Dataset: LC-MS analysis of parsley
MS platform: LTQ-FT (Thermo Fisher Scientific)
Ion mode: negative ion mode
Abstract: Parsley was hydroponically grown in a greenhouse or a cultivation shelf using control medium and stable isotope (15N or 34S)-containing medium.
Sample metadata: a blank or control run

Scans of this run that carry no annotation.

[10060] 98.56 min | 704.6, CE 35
{687.4, 100} | {658.0, 84} | {686.5, 70} | {704.3, 66}
{636.3, 63} | {643.8, 57} | {660.1, 54} | {668.9, 52}
{449.5, 49} | {689.7, 48} | {668.1, 47} | {685.7, 40}
{658.7, 33} | {448.3, 31} | {587.5, 27} | {689.0, 25}
{688.4, 23} | {628.6, 21} | {474.4, 20} | {620.1, 19}
{650.6, 18} | {642.2, 17}

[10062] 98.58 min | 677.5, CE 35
{660.4, 100} | {633.4, 83} | {641.4, 78} | {659.4, 50}
{609.3, 42} | {605.1, 42} | {527.6, 40} | {618.7, 31}
{613.3, 24} | {564.0, 23} | {634.6, 22} | {677.7, 18}
{631.2, 15} | {574.9, 14} | {291.0, 14} | {339.5, 13}
{405.6, 13} | {379.2, 11} | {461.4, 10} | {415.2, 10}
{662.4, 9} | {373.4, 8}

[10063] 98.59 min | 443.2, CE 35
{387.4, 100} | {353.2, 35} | {407.3, 30} | {425.2, 29}
{389.4, 23} | {293.1, 17} | {388.4, 15} | {399.3, 13}
{423.5, 13} | {335.4, 13} | {355.4, 11} | {339.2, 8}
{380.5, 8} | {313.3, 8} | {413.3, 7} | {337.4, 6}
{349.2, 6} | {409.7, 6} | {369.4, 6} | {277.5, 5}
{357.2, 5} | {442.8, 5}

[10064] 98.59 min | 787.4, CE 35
{456.2, 100} | {457.3, 75} | {455.5, 13} | {742.6, 12}
{748.7, 11} | {751.6, 11} | {750.6, 9} | {749.5, 8}
{454.2, 7} | {441.3, 6} | {741.5, 5} | {653.9, 4}
{496.3, 4} | {387.3, 4} | {770.0, 4} | {744.2, 4}
{465.3, 4} | {683.3, 3} | {714.2, 3} | {769.1, 3}
{733.6, 3} | {745.5, 3}

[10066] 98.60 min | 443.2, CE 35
{387.4, 100} | {388.5, 62} | {425.6, 21} | {426.5, 17}
{389.3, 15} | {359.0, 15} | {382.0, 14} | {400.4, 14}
{354.4, 13} | {391.6, 11} | {408.3, 9} | {427.3, 9}
{236.5, 9} | {390.4, 8} | {238.3, 6} | {375.9, 6}
{217.4, 6} | {260.5, 6} | {397.5, 6} | {215.4, 6}
{288.4, 5} | {407.4, 5}

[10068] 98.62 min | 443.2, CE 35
{387.5, 100} | {425.2, 33} | {407.4, 21} | {353.4, 16}
{424.5, 13} | {399.3, 12} | {225.1, 10} | {313.4, 9}
{398.1, 8} | {335.3, 7} | {390.5, 7} | {388.7, 6}
{293.1, 6} | {237.4, 6} | {371.4, 6} | {375.1, 6}
{389.5, 6} | {241.3, 5} | {337.6, 5} | {381.3, 5}
{134.9, 5} | {269.3, 4}

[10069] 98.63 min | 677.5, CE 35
{660.1, 100} | {659.3, 85} | {677.9, 72} | {613.3, 67}
{619.5, 60} | {631.6, 57} | {255.2, 57} | {379.3, 40}
{561.6, 38} | {603.2, 38} | {630.9, 35} | {605.6, 34}
{628.7, 34} | {641.5, 33} | {634.2, 30} | {578.9, 28}
{438.8, 27} | {269.3, 27} | {421.3, 26} | {552.4, 26}
{509.4, 24} | {451.6, 24}

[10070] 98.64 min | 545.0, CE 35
{482.1, 100} | {501.4, 17} | {502.2, 12} | {491.5, 8}
{481.1, 7} | {499.9, 6} | {527.4, 5} | {509.6, 5}
{477.5, 4} | {528.1, 4} | {399.4, 3} | {471.6, 3}
{529.1, 3} | {510.4, 2} | {487.2, 2} | {403.3, 2}
{457.1, 2}

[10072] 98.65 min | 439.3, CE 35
{421.4, 100} | {367.5, 60} | {395.4, 34} | {403.0, 34}
{349.3, 33} | {353.1, 32} | {379.3, 27} | {393.1, 24}
{377.3, 24} | {422.0, 21} | {420.3, 17} | {381.5, 17}
{382.4, 17} | {404.4, 16} | {265.3, 15} | {273.0, 12}
{310.2, 12} | {355.1, 11} | {401.4, 11} | {267.4, 9}
{283.4, 8} | {393.7, 8}

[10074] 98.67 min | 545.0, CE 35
{482.1, 100} | {502.2, 7} | {480.9, 6} | {500.4, 5}
{487.5, 5} | {492.6, 4} | {510.2, 4} | {527.2, 4}
{499.8, 3} | {528.1, 3}

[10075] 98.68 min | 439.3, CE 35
{421.4, 100} | {367.3, 32} | {395.1, 30} | {403.4, 27}
{401.3, 18} | {419.3, 16} | {393.3, 11} | {291.6, 11}
{339.3, 10} | {404.4, 9} | {379.3, 8} | {438.9, 7}
{385.2, 7} | {221.0, 6} | {249.4, 6} | {312.3, 6}
{337.4, 6} | {263.2, 6} | {177.0, 5} | {411.3, 5}
{420.3, 5} | {395.8, 5}

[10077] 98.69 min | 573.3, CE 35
{519.5, 100} | {529.3, 8} | {555.2, 4} | {556.0, 3}
{449.2, 2}
